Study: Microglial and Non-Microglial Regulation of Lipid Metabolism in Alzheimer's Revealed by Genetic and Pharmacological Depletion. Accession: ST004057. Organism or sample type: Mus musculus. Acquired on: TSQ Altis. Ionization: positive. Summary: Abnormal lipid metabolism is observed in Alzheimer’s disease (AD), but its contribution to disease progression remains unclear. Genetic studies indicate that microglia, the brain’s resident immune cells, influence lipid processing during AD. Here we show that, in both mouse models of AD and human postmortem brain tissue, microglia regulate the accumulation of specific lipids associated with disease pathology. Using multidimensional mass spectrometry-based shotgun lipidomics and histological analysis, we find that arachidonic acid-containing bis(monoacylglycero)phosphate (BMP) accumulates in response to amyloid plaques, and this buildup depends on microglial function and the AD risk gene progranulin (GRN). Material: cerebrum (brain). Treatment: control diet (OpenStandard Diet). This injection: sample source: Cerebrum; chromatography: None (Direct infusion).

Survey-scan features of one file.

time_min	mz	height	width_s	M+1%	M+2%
6.47	922.5	2.0e5	18	-	-
6.47	608.8	1.5e5	9	-	-
6.48	995.3	1.8e5	6	-	-
6.49	890.2	1.8e5	4	-	-
6.51	934.1	1.7e5	14	-	-
6.52	960.2	2.0e5	7	-	-
6.53	968.6	2.0e5	32	-	-
6.53	953.3	2.0e5	26	-	-
6.53	641.0	1.8e5	22	-	-
6.55	728.2	1.4e5	4	-	-
6.56	910.1	1.7e5	11	-	-
6.57	625.1	2.0e5	11	-	-
6.57	658.1	1.4e5	10	-	-
6.60	989.8	2.0e5	4	-	-
6.60	656.0	1.7e5	12	-	-
6.63	911.3	2.0e5	10	-	-
6.63	979.5	1.8e5	10	-	-
6.63	909.1	1.7e5	5	-	-
6.64	890.3	2.0e5	3	-	-
6.69	668.1	1.8e5	8	-	-
6.69	985.3	1.7e5	12	-	-
6.71	935.1	2.0e5	15	-	-
6.71	996.1	1.8e5	13	-	-
6.71	637.0	1.8e5	8	-	-
6.71	606.9	1.6e5	10	-	-
6.73	612.6	1.8e5	5	-	-
6.77	963.2	1.9e5	16	91	-
6.77	656.5	1.7e5	16	-	-
6.77	991.3	1.2e5	5	-	-
6.79	678.1	1.8e5	6	-	-
6.80	895.3	1.8e5	13	-	-
6.80	977.1	1.6e5	13	-	-
6.81	992.9	1.9e5	5	-	-
6.81	932.2	1.9e5	6	-	-
6.83	985.4	1.9e5	11	-	-
6.83	624.0	1.3e5	8	-	-
6.85	684.6	1.8e5	4	-	-
6.87	908.1	2.0e5	26	-	-
6.87	931.5	1.9e5	6	-	-
6.87	712.8	1.7e5	9	-	-
6.87	702.0	1.5e5	6	-	-
6.89	638.6	1.9e5	8	-	-
